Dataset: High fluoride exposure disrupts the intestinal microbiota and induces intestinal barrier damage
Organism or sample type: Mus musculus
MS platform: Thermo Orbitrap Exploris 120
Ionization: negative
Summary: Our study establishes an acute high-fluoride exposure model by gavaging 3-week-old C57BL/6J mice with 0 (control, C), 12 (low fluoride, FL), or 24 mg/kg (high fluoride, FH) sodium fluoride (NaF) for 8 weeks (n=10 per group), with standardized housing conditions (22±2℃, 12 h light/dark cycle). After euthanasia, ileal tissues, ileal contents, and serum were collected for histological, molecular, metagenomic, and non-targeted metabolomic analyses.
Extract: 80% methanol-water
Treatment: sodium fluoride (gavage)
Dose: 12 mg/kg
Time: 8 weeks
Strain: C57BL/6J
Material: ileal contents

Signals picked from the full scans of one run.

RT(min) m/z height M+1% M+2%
5.61 201.8016 1.0e6 - -
5.61 390.1261 6.7e5 29 36
5.61 354.1494 4.8e5 33 -
5.61 689.3507 1.0e6 39 33
5.61 623.3791 7.5e5 36 -
5.61 419.1575 6.5e5 18 -
5.62 771.3099 2.0e6 42 19
5.62 77.7095 4.5e5 - -
5.62 762.5721 1.9e6 - -
5.62 341.2436 1.2e6 21 -
5.62 341.3051 1.1e6 26 -
5.63 577.3737 1.1e6 42 -
5.63 565.3370 9.8e5 - -
5.63 199.8506 5.5e5 - -
5.63 483.3207 5.2e5 32 15
5.63 589.3372 4.5e5 - -
5.64 725.3951 2.6e6 37 11
5.64 763.5757 8.8e5 - -
5.64 200.8584 8.2e5 - -
5.64 797.3254 4.2e5 49 -
5.64 447.3106 1.6e6 31 -
5.64 493.3158 1.2e6 33 -
5.64 561.3271 1.2e6 30 -
5.65 552.2025 6.4e5 35 -
5.65 192.9284 5.2e5 - -
5.65 520.2669 4.7e5 - -
5.66 553.3377 9.5e5 21 -
5.66 575.3577 9.3e5 40 -
5.67 129.9360 4.6e5 - -
5.67 601.3371 4.2e5 - -
5.67 581.3318 1.8e6 35 9
5.67 173.9258 8.8e5 - -
5.67 688.2600 4.0e5 34 38
5.68 101.9335 3.5e6 - -
5.68 640.2547 2.3e6 38 13
5.68 608.3168 1.0e6 32 -
5.68 480.3079 9.1e5 29 -
5.68 886.6154 8.1e5 60 20
5.68 623.3417 7.8e5 33 -
5.68 530.3012 3.2e6 29 34
5.69 465.3210 8.4e5 28 -
5.69 469.2949 6.9e5 35 -
5.69 395.1519 1.9e6 28 8
5.69 331.2037 9.6e5 20 33
5.69 414.1261 9.2e5 29 31
5.69 378.1492 4.3e5 32 -
5.69 557.4412 1.2e6 41 -
5.70 588.1715 1.1e6 40 15
5.70 363.2141 5.0e5 16 -
5.70 239.0669 4.8e5 - -
5.71 442.2953 7.5e5 28 -
5.71 375.2530 7.3e5 - -
5.71 603.3526 4.1e5 34 -
5.71 529.3007 2.5e6 - -
5.71 566.3450 8.2e5 - -
5.71 355.2592 5.5e5 23 -
5.71 583.3264 5.0e5 36 -
5.73 311.2221 8.4e5 20 -
5.73 343.2269 3.2e6 22 3
5.73 115.9204 1.9e6 - -
5.74 319.2272 3.0e6 23 -
5.74 725.3951 2.9e6 40 11
5.74 429.2962 2.3e6 27 -
5.74 483.3113 8.8e5 32 -
5.74 610.5043 7.0e5 36 -
5.74 797.3253 5.8e5 49 17
5.74 529.2214 5.8e5 33 -
5.74 363.2531 1.7e6 20 -
5.75 561.3270 1.2e6 33 9
5.75 190.9280 7.5e5 - -
5.76 383.2429 4.3e5 26 -
5.76 339.2531 7.3e5 21 -
5.77 475.3055 1.2e6 29 -
5.77 501.3212 1.2e6 34 -
5.77 577.3008 5.5e5 33 -
5.77 455.3155 1.5e6 33 -
5.77 373.2374 3.0e6 25 -
5.77 625.3428 1.8e6 - -
5.77 407.2918 1.1e6 27 -
5.77 617.3684 7.2e5 48 -
5.78 478.2924 1.2e6 29 42
5.78 355.2266 7.2e5 31 -
5.78 271.2271 7.1e5 - -
5.78 341.2116 4.7e5 - -
5.78 753.5672 7.7e5 47 -
5.78 558.0096 4.5e5 - -
5.79 544.2360 3.2e6 38 11
5.79 135.8944 2.3e6 7 -
5.79 462.0776 1.2e6 - -
5.79 424.1040 1.1e6 29 -
5.79 233.1541 1.0e6 - -
5.79 277.7695 9.9e5 - -
5.79 132.8999 9.8e5 - -
5.79 279.7664 9.8e5 14 39
5.79 371.1521 8.1e5 36 -
5.79 792.5741 6.7e5 52 -
5.79 626.3464 6.3e5 - -
5.79 388.2516 5.6e5 24 -
5.79 100.9288 5.5e5 - -
5.79 405.2636 5.5e5 - -
5.79 419.1401 4.6e5 - -
5.79 165.0189 4.5e5 - -
5.79 410.3265 1.5e6 28 -
5.79 393.1364 1.4e6 28 -
5.79 217.8534 1.0e6 - -
5.79 617.4753 9.7e5 43 -
5.79 194.9053 7.9e5 - -
5.79 737.5212 7.6e5 - -
5.79 495.0984 6.7e5 34 -
5.79 689.5347 5.7e5 - -
5.79 510.2518 5.7e5 - -
5.79 949.6635 5.2e5 58 49
5.79 649.4114 4.8e5 - -
5.79 557.2960 4.6e5 - -
5.80 705.5292 1.2e6 45 -
5.80 205.8392 8.4e5 - -
5.80 438.1706 7.6e5 34 -
5.80 701.6073 7.1e5 52 -
5.80 74.3114 5.1e5 - -
5.80 441.2302 4.8e5 - -
5.80 588.4660 4.3e5 - -
5.80 443.1725 4.3e5 - -
5.80 241.7928 4.2e5 - -
5.80 91.0035 2.4e6 - -
5.80 818.5897 1.6e6 46 19
5.80 697.4182 1.4e6 39 32
5.80 493.2001 1.2e6 33 -
5.80 602.4448 7.4e5 39 -
5.80 407.1884 7.4e5 38 -
5.80 638.2753 6.5e5 46 -
5.80 343.2474 5.3e5 - -
5.80 467.3108 5.3e5 - -
5.80 463.2877 5.2e5 38 -
5.80 436.2821 5.0e5 - -
5.80 695.4179 4.5e5 - -
5.80 574.4503 4.5e5 - -
5.80 616.4607 4.4e5 - -
5.80 556.3173 4.1e5 42 -
5.81 422.1071 2.0e6 25 -
5.81 418.1383 1.6e6 - -
5.81 583.4568 8.0e5 46 -
5.81 447.1678 4.3e5 23 -
5.81 566.3452 3.6e6 - -
5.81 461.0842 8.7e5 - -
5.81 207.8363 7.3e5 - -
5.81 137.8915 6.7e5 - -
5.81 214.8588 4.8e5 - -
5.81 100.9292 4.6e5 - -
5.82 629.2257 5.3e5 34 -
5.82 426.2673 1.0e6 31 -
5.82 445.1732 1.0e6 - -
5.83 313.2376 8.9e5 - -
5.83 561.3270 1.1e6 35 -
5.83 537.3268 9.9e5 19 -
5.84 440.2797 1.3e6 30 -
5.84 293.2116 2.4e6 18 -
5.85 625.3429 1.5e6 34 -
5.85 625.4673 6.9e5 52 -
5.86 453.3006 1.5e6 35 -
5.86 499.3063 7.5e5 38 -
5.86 345.2426 4.3e5 - -
5.86 620.3363 4.1e5 38 -
5.86 567.3522 2.2e6 39 10
5.87 115.9204 2.2e6 - -
5.87 328.2486 5.0e5 30 -
5.87 334.2380 4.4e5 - -
5.88 417.2272 8.8e5 29 -
5.88 408.2735 1.1e6 33 -
5.88 607.3478 4.4e5 42 -
5.89 284.2225 2.9e6 17 -
5.89 366.2639 8.2e5 21 -
5.89 356.2351 6.0e5 26 32
5.89 397.3312 5.1e5 34 -
5.90 129.9360 4.8e5 - -
5.90 256.8457 4.6e5 - -
5.90 295.7356 4.1e5 - -
5.90 343.2269 1.4e6 25 -
5.90 651.3584 1.1e6 33 10
5.90 465.2848 8.1e5 - -
5.90 173.9258 6.1e5 - -
5.91 431.2794 6.0e5 24 -
5.91 385.2736 5.6e5 29 -
5.91 297.7326 4.5e5 - -
5.91 466.2904 4.2e5 - -
5.91 115.9204 2.6e6 - -
5.91 98.9389 2.2e6 - -
5.91 505.3003 1.7e6 25 -
5.91 316.7782 5.7e5 - -
5.92 367.3208 9.8e5 - -
5.92 314.1391 9.9e5 21 -
5.92 565.3372 5.5e5 - -
5.93 577.3735 9.9e5 35 -
5.93 477.1939 7.1e5 32 -
5.93 91.0035 1.9e6 - -
5.93 479.3372 5.2e5 33 -
5.95 554.3450 1.2e6 - -
5.95 537.3266 6.8e5 29 -
5.96 366.2640 2.6e6 23 -
5.96 579.3893 8.1e5 39 -
5.96 466.1892 5.4e5 32 -
